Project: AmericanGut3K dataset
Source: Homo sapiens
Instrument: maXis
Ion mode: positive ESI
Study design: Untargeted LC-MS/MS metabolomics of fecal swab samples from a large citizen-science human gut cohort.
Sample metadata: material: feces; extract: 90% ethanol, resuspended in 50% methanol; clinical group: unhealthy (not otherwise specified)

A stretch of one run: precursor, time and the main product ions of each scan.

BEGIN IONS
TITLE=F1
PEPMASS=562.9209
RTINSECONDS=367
372.8210 100
562.9215 49
217.9214 12
373.8261 9
175.0378 7
217.0861 6
89.0593 5
END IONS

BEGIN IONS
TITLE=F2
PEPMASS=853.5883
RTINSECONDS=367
853.5872 100
850.4804 4
386.7272 2
133.0842 2
793.3591 2
794.4225 2
265.1306 2
506.8083 2
526.3770 2
849.6274 2
851.5522 2
557.3529 2
711.0974 2
793.3978 2
346.7043 2
157.1029 2
273.1422 2
271.2369 2
501.3542 2
811.4863 2
849.7674 2
77.0003 2
END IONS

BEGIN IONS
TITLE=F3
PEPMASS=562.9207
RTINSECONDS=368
372.8202 100
562.9211 91
89.0568 15
217.9199 13
133.0829 12
177.1110 12
373.8228 9
451.2223 5
385.2278 5
166.0886 4
183.1060 4
END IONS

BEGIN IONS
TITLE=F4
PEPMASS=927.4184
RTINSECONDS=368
927.4214 100
305.2249 17
867.3979 16
925.4371 16
807.3776 11
627.3167 7
119.0824 7
923.0775 7
133.0938 6
923.5760 6
115.0704 5
748.3810 5
868.3978 5
183.1093 5
925.5562 5
169.1013 5
486.2983 4
567.2883 4
291.2310 4
306.2308 4
366.2688 4
223.1491 4
END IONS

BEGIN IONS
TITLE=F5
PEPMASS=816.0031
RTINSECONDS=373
815.9910 100
813.5120 59
813.0132 58
814.0144 27
133.0853 27
89.0577 15
247.2048 14
177.1108 11
291.2322 10
221.1373 7
451.2269 6
121.0632 4
87.0428 4
131.0713 4
144.0752 4
265.1600 4
407.2018 4
812.0369 4
805.0025 3
812.5435 3
243.1477 3
166.0904 3
END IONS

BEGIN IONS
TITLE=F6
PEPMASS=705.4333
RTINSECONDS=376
705.4238 100
702.9458 69
703.4483 51
133.0848 15
177.1109 13
89.0588 10
221.1375 7
291.2310 7
694.9358 7
694.4343 6
243.1511 5
247.2046 5
265.1635 5
199.1258 3
124.0790 3
87.0430 3
85.0998 3
121.0635 3
335.2583 3
END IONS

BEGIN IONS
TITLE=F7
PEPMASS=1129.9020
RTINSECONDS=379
359.2932 100
753.6033 37
360.2966 29
754.6066 17
341.2813 10
735.5890 7
323.2728 7
163.1488 5
263.1974 5
755.6086 5
249.1862 4
149.1320 4
195.1366 4
361.3004 4
END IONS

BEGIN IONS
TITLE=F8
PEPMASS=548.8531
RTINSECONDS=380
540.3408 100
548.8494 93
133.0853 80
89.0579 69
540.8409 49
121.0627 47
477.2736 47
291.2298 45
85.0988 44
177.1098 40
247.2077 37
243.1197 28
355.2237 27
254.1438 26
166.0886 25
188.1001 24
407.2016 22
124.0814 22
155.0982 22
147.0767 21
127.1455 20
289.1840 20
END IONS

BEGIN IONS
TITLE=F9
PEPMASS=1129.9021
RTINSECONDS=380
359.2931 100
753.6001 36
360.2949 31
754.6095 18
341.2808 13
735.5898 9
235.1657 9
195.1354 8
1127.5160 7
177.1633 7
323.2734 6
149.1290 6
755.6036 5
736.5901 4
237.1901 4
754.5551 4
END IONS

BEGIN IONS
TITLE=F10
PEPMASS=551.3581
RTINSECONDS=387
551.3548 100
493.2819 6
89.0576 4
133.0841 4
433.2544 4
465.2474 4
231.2066 3
175.1460 3
471.2942 2
177.1105 2
373.2408 2
549.3441 2
545.3588 2
548.4113 2
542.8844 2
105.0687 1
431.2679 1
313.2180 1
494.2894 1
80.0512 1
351.2487 1
434.2587 1
END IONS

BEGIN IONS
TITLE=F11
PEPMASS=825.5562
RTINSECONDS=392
825.5557 100
821.6037 5
822.6025 4
823.4144 3
89.0586 2
133.0861 1
823.6293 1
823.5952 1
763.3882 1
804.5666 1
822.4809 1
END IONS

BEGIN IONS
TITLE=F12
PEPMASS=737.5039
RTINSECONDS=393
737.5034 100
734.5518 2
733.5515 2
89.0591 1
133.0850 1
735.4530 1
735.5654 1
END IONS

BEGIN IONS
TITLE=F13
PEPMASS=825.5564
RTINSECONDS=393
825.5569 100
821.6058 5
823.4085 4
822.6109 3
89.0594 2
133.0838 1
177.1096 1
823.5745 1
523.3041 1
821.5279 1
823.5404 1
END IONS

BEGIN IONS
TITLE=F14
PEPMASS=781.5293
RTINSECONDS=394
781.5297 100
777.5767 3
778.5837 3
89.0576 1
133.0852 1
779.5844 1
221.1389 1
177.1108 1
778.4642 1
END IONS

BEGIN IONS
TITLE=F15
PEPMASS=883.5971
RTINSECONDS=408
883.5988 100
879.6461 5
880.6510 3
133.0858 1
880.5261 1
134.0872 1
881.6408 1
425.2181 1
89.0585 1
879.5250 1
881.4708 1
862.6238 1
881.6081 1
881.5706 1
221.1374 1
END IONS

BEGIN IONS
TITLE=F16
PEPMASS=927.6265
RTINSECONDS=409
927.6241 100
925.4822 25
923.6691 9
924.6780 5
89.0585 4
865.4625 4
685.3963 3
924.5035 3
923.4965 3
923.5725 2
805.4481 2
866.4644 2
133.0859 2
177.1122 2
863.4774 1
746.4103 1
686.3887 1
565.3588 1
505.3312 1
745.3897 1
159.1159 1
924.1049 1
END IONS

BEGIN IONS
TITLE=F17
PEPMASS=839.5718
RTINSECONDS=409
839.5714 100
835.6158 7
836.6215 3
837.4626 3
133.0853 2
837.6284 1
779.4197 1
818.6082 1
89.0577 1
659.3820 1
177.1105 1
780.4247 1
599.3595 1
END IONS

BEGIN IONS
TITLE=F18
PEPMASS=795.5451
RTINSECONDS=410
795.5452 100
791.5905 4
792.5976 3
89.0588 1
793.4924 1
793.5908 1
133.0827 1
END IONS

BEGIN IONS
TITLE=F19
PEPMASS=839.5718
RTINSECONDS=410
839.5724 100
835.6147 5
836.6226 4
133.0865 2
837.4639 2
89.0591 1
779.4305 1
177.1125 1
837.6205 1
539.3354 1
599.3538 1
837.5771 1
780.4255 1
719.3897 1
END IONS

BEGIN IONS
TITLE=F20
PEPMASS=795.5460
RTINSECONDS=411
795.5458 100
791.5935 5
792.5963 4
89.0591 1
133.0847 1
793.5973 1
793.4743 1
END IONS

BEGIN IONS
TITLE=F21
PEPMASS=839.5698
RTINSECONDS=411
839.5726 100
835.6232 4
837.4593 4
599.3621 2
836.6182 2
89.0578 2
133.0837 2
779.4191 2
719.3915 1
780.4340 1
90.0620 1
837.6025 1
177.1119 1
539.3311 1
777.4451 1
657.3994 1
419.2894 1
247.2003 1
751.5176 1
779.5220 1
835.4896 1
479.3165 1
END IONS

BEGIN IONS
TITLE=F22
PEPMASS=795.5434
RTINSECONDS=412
795.5458 100
791.6005 4
792.6041 2
133.0847 2
793.4887 1
793.5342 1
792.5359 1
793.4310 1
89.0593 1
774.5602 1
131.0692 1
END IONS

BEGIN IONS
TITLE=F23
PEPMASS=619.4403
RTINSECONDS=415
619.4399 100
616.4915 2
540.0095 1
617.3835 1
599.4634 1
393.9687 1
END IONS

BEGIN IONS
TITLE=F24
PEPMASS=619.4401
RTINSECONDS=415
619.4402 100
616.4875 2
540.0049 1
617.4934 1
475.9949 1
617.3927 1
393.9698 1
END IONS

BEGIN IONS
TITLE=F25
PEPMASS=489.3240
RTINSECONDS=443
489.3224 100
89.0587 20
177.1110 18
133.0845 17
373.2159 10
478.3384 9
283.2632 9
188.1015 8
478.8321 7
221.1365 7
144.0761 6
232.1256 5
85.0992 5
487.3288 5
155.0947 5
487.3576 5
99.1146 4
146.0923 4
97.0962 4
265.1688 4
210.1175 3
299.2924 3
END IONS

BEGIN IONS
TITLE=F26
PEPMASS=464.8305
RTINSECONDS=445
89.0586 100
351.1980 47
456.3190 47
166.0881 38
133.0869 37
188.1034 30
450.3833 26
464.8330 26
144.0737 25
188.0671 24
293.2135 21
276.1511 21
99.0795 20
232.1334 20
177.1123 18
329.1963 17
196.0218 17
254.1356 17
457.3201 16
210.1140 15
221.1379 14
283.2569 14
END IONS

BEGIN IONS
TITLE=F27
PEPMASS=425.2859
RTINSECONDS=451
425.2890 100
85.1047 6
193.1244 6
277.8947 5
125.1316 5
144.0926 5
293.1920 5
202.1642 4
87.0428 4
229.1980 4
321.2449 4
137.0954 4
181.1233 3
309.2384 3
406.3570 3
422.3009 3
201.1238 3
247.2039 3
341.2085 3
423.2755 3
383.3026 3
149.0961 3
END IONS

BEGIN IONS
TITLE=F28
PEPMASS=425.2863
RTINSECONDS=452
425.2872 100
165.0924 10
86.0963 7
166.0890 7
275.1341 6
84.0797 5
173.9767 5
175.1462 5
111.1151 5
87.0435 4
188.1763 4
149.1289 4
151.0705 4
422.3372 4
287.1943 4
176.0714 3
199.1385 3
423.3659 3
189.0925 3
251.0376 3
306.2886 3
250.9532 3
END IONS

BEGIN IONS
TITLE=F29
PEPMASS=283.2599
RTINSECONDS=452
283.2595 100
259.8967 11
265.2487 11
87.9148 8
224.2356 8
242.2261 7
83.0868 5
148.1163 5
139.0986 4
116.1038 4
172.1681 4
218.8658 4
END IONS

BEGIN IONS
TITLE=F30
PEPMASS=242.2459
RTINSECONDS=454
242.2494 100
84.0801 9
97.1001 8
85.0993 7
83.0808 6
111.1145 5
196.1094 5
131.1055 5
205.0863 4
208.8826 4
173.0580 4
END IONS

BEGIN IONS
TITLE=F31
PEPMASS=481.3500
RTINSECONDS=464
481.3507 100
197.1190 9
179.1071 7
464.4042 7
479.1720 4
161.0933 4
121.0757 4
219.1404 4
361.7952 3
450.1119 3
479.3538 3
347.2754 3
435.3632 3
98.9828 3
159.1084 3
206.1164 3
227.1991 3
443.3288 3
133.1005 2
199.1349 2
243.1515 2
462.3673 2
END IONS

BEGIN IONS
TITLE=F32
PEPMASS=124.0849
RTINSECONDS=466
124.0856 100
83.0588 3
107.0547 2
79.9626 2
79.0535 2
END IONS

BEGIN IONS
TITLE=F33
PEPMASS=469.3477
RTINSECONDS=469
469.3479 100
467.3142 17
187.1413 11
467.2573 9
424.8262 9
223.2045 9
85.0982 8
89.0592 8
137.1219 8
189.1499 8
144.0813 7
155.1075 7
165.1336 7
451.3178 7
160.0845 6
292.3092 6
466.5316 6
159.0886 6
167.1106 6
161.1335 5
275.2223 5
331.0982 5
END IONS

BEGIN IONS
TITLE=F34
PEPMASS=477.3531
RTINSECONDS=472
477.3568 100
195.0981 14
475.4207 11
119.0910 10
89.0573 10
133.0900 10
375.2914 10
123.1159 9
189.0881 9
236.1841 9
193.1290 9
95.0846 8
111.0813 8
475.3451 8
435.3582 8
159.0934 8
164.0833 8
245.2230 8
272.2603 7
469.8255 7
475.1844 7
475.3026 7
END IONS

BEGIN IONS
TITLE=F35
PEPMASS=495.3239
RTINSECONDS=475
495.3273 100
311.2920 81
312.2966 19
133.0871 14
177.1101 11
211.1286 7
89.0562 6
267.2664 6
97.0980 5
95.0831 5
175.1125 5
80.0527 5
178.1154 4
493.3499 4
180.1088 4
188.0730 4
313.2991 4
433.3460 4
466.7456 4
155.0947 3
309.1938 3
267.1817 3
END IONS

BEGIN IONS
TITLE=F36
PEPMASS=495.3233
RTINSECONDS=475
495.3255 100
311.2928 22
312.2953 6
211.1339 5
89.0581 5
177.1092 5
193.1198 4
133.0890 3
175.1087 3
493.3363 3
211.0969 2
221.1392 2
484.3383 2
87.0404 2
215.1305 2
175.0930 1
377.2168 1
239.1490 1
283.2623 1
435.2961 1
457.3723 1
149.0936 1
END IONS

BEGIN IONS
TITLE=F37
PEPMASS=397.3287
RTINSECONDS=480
397.3299 100
81.0708 6
280.2626 6
394.1956 5
87.0248 4
318.8387 4
145.0992 4
311.2897 4
179.0325 4
245.1475 4
352.3209 4
266.2721 3
326.2621 3
289.2527 3
322.3120 3
268.2637 3
378.3793 2
END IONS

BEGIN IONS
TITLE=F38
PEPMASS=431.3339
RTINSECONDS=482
311.2940 100
312.3028 13
120.0823 13
167.0932 9
121.0803 9
166.0873 8
162.1042 8
313.2959 7
429.3547 7
393.3491 6
133.0799 6
87.0458 6
176.1465 6
166.0463 5
180.9785 5
83.0836 5
265.1610 5
396.0721 5
167.0741 4
END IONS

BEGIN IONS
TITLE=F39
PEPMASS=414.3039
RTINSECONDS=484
414.3033 100
282.2786 25
294.2786 20
396.3044 13
311.2977 9
283.2836 8
341.2952 7
86.0628 6
97.1018 5
354.3164 5
295.0962 5
397.2950 5
272.1700 5
87.0245 5
119.0845 5
285.8732 4
146.1046 4
308.3096 4
133.0810 4
210.1245 4
173.1222 4
240.2604 4
END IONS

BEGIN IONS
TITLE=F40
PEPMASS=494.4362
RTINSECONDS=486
477.4123 100
399.2724 92
285.2691 90
295.8094 66
279.2003 64
283.1887 64
287.2903 56
85.0998 54
98.9807 51
115.0778 46
128.0604 44
153.0029 44
174.0733 44
141.1603 42
169.2002 42
370.2487 42
117.0648 41
333.1960 41
384.2678 41
211.1681 39
133.0622 37
180.1170 37
END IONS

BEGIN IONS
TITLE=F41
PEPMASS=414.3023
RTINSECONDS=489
414.3034 100
282.2762 64
294.2792 23
340.2843 12
396.2944 7
283.2760 5
311.2946 4
115.0188 3
86.0621 3
295.2813 3
END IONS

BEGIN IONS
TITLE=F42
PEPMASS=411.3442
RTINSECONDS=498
411.3437 100
282.2798 18
340.2833 7
264.2743 6
409.3474 6
139.0788 5
294.2768 5
149.1341 4
409.3158 4
362.3672 4
240.2697 4
89.0591 4
280.0983 4
394.2774 4
97.1018 4
396.2919 3
366.2784 3
366.3904 3
283.2704 3
304.2565 3
160.0383 3
334.3041 3
END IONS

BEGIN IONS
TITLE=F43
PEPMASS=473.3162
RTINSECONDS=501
361.1921 100
473.3185 100
305.1302 82
417.2564 72
249.0655 45
471.3254 19
418.2597 18
250.0717 15
362.1978 14
418.2247 12
306.1356 11
307.1320 10
173.0316 8
98.9826 8
351.3252 6
353.2671 6
124.0825 6
471.2681 6
394.3181 6
85.0993 5
233.7434 5
143.1113 5
END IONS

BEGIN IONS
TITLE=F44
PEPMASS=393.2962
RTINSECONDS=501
149.0213 100
393.2927 90
167.0316 19
109.1014 13
150.0262 12
296.1535 8
114.1350 7
362.6675 6
362.8411 6
391.1249 6
368.2276 6
236.0807 5
267.2601 5
332.1458 4
388.1652 4
END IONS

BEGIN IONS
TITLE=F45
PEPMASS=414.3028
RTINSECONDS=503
414.3033 100
282.2784 36
340.2852 15
294.2778 10
283.2806 7
109.0989 5
396.2956 4
110.1045 2
115.0190 2
295.2803 2
341.2806 2
116.0686 2
87.0243 2
127.1101 2
104.0515 2
133.0316 2
254.2795 1
END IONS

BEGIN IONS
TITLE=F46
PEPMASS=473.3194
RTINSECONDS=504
361.1918 100
473.3191 70
417.2555 56
362.1989 29
249.0663 29
471.3271 17
361.1568 15
173.1187 10
418.2552 10
85.1025 9
123.1194 9
135.0915 9
178.9936 9
267.1710 9
437.8690 8
305.1213 8
307.1755 7
111.1119 7
126.0905 7
147.1135 7
360.2308 6
460.2734 6
END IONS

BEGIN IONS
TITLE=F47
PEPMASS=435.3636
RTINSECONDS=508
98.9826 100
116.9951 14
433.3032 12
217.1686 7
433.1980 6
100.9887 5
397.3449 5
198.9942 5
116.0728 4
164.9846 4
101.0978 4
374.1851 4
END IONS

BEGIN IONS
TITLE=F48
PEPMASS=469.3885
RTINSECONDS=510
469.3849 100
467.3331 31
466.5363 19
467.2234 8
467.4997 5
178.1174 5
207.1013 5
208.1083 5
466.3617 5
331.0022 4
467.5287 4
368.3450 4
450.3958 4
181.1004 4
135.0165 3
190.9079 3
284.1767 3
164.0600 3
247.1266 3
338.2479 3
253.1475 3
466.4335 3
END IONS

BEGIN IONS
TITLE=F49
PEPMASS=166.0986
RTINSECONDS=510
124.0839 100
166.0951 91
125.0687 9
124.0551 7
83.0567 6
123.0947 5
152.0413 5
148.0879 4
END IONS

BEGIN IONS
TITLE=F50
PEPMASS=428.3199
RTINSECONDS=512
428.3168 100
296.2936 67
308.2950 33
354.3005 26
297.3015 13
410.3160 10
348.3268 8
133.0278 6
393.3662 5
144.8546 5
411.3666 5
382.3054 5
268.3002 4
171.1131 4
111.0794 4
169.0988 4
412.3001 4
355.3549 4
278.2875 4
341.3270 4
83.0829 3
331.3040 3
END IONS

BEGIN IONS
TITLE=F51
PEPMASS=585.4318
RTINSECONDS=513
585.4369 100
215.1304 9
117.0902 9
311.2942 8
301.2171 7
117.0537 7
140.0518 6
191.7980 6
357.3083 6
233.1753 5
273.1698 5
301.2554 5
85.0993 5
201.1166 5
175.1324 5
187.1241 5
204.1606 5
280.7093 5
137.1017 4
178.1246 4
582.4520 4
271.8977 4
END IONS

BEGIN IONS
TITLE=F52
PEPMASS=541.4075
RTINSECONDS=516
541.4087 100
538.3788 32
538.8776 19
283.2779 11
282.2931 11
539.3744 10
233.1685 9
81.0289 7
87.0411 7
168.0323 7
311.2982 6
522.4634 6
538.4921 6
188.1566 4
282.2617 4
223.1710 4
300.0505 4
539.0137 4
224.0654 4
259.1681 4
263.1707 4
101.0563 4
END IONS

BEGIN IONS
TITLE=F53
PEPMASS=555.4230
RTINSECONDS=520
555.4241 100
257.1954 2
553.5160 2
553.4259 1
552.3884 1
279.2220 1
228.1725 1
190.1196 1
553.3525 1
186.1247 1
81.0260 1
173.1343 1
282.2870 1
351.7211 1
123.0835 1
244.2324 1
356.0486 1
476.4121 1
156.1350 1
277.2114 1
553.4664 1
175.1360 1
END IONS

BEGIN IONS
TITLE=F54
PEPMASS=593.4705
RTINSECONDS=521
293.2110 100
311.2242 25
294.2155 18
339.3256 15
310.3117 13
575.4664 10
117.0895 9
99.0798 8
311.2912 7
277.2141 7
291.2229 6
171.1064 6
186.1234 6
211.1383 5
590.9185 5
157.1207 5
309.7837 5
175.1289 4
591.3946 4
406.0510 4
589.9078 4
END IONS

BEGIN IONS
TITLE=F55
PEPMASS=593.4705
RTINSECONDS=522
293.2096 100
310.3138 39
311.2206 22
295.2270 21
117.0879 19
294.2148 19
311.2951 18
275.2059 15
277.2215 15
233.1719 11
339.3333 10
276.2050 10
291.1905 8
186.1236 7
240.1741 7
149.1305 6
121.0615 6
327.3365 6
249.1855 6
312.3045 6
298.1160 6
418.3171 6
END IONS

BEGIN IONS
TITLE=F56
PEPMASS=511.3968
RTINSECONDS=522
511.3980 100
508.5489 26
509.5468 15
133.0837 3
256.2573 2
273.1551 2
425.7234 2
429.3291 2
174.1149 1
300.2288 1
227.1707 1
147.1135 1
219.0500 1
254.2420 1
86.0956 1
473.4062 1
146.1136 1
304.8957 1
131.0686 1
247.0604 1
508.8360 1
END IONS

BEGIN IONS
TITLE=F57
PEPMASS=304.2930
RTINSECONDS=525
146.0593 100
80.0491 97
80.9475 74
162.9073 71
302.1983 71
151.0908 68
END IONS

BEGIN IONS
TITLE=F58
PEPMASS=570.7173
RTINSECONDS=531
570.7138 100
319.2198 20
287.0138 20
567.3914 19
568.3988 19
567.8859 19
109.0999 18
117.0886 16
370.3674 16
244.1745 15
467.8248 15
383.3289 14
383.1105 13
392.3215 13
568.5792 13
534.4211 13
87.0387 13
164.1128 13
185.1133 13
235.1500 13
272.9622 13
274.1064 13
END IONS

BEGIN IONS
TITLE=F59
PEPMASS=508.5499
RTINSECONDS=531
508.5469 100
256.2602 15
284.3005 6
89.0584 5
257.2687 5
506.5629 5
241.1244 4
280.2604 4
116.0663 4
135.1118 4
404.9445 4
150.1367 3
506.3371 3
331.2464 3
505.3497 3
268.3047 3
443.3523 2
492.4429 2
470.2984 2
321.1087 2
391.1992 2
90.0700 2
END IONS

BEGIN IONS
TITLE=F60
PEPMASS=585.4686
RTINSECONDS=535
585.4752 100
175.1328 14
117.0897 11
303.2294 8
583.4676 8
273.1884 8
176.1331 7
145.0980 6
583.4053 6
254.2430 6
299.1382 5
582.8681 5
582.4081 5
566.4930 5
131.0902 5
137.1277 4
550.5244 4
536.3661 4
152.0831 4
157.1012 4
363.9117 4
582.3726 4
END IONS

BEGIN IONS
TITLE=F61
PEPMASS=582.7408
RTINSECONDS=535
562.5198 100
117.0889 49
175.1336 47
264.2694 33
563.5185 30
282.2739 27
189.1662 24
580.3988 23
233.1787 20
186.1205 20
285.2196 18
303.2274 18
145.0960 17
302.2205 17
236.2391 17
285.8492 16
302.1094 14
519.4332 14
252.2629 14
304.7403 14
176.1425 13
293.1642 13
END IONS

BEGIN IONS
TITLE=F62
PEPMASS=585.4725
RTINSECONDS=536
585.4736 100
303.2328 8
81.0318 6
117.0911 6
582.3681 6
175.1272 6
186.1251 5
215.1469 5
583.4060 5
285.2232 5
536.5173 4
98.9853 4
554.8746 4
583.4484 4
583.4834 4
221.1574 3
236.2456 3
525.0171 3
169.0339 3
286.8564 3
282.2780 3
467.8111 3
END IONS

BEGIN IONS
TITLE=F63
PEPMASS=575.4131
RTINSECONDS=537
117.0891 100
573.4493 78
575.4124 49
186.1230 41
233.1772 39
175.1325 34
244.1647 25
235.1762 23
293.2095 22
291.2135 19
251.1870 18
157.1169 18
291.1846 17
146.1075 14
118.0939 12
287.9032 12
135.1197 11
195.8070 11
204.1509 11
277.2136 11
169.0289 11
81.0677 10
END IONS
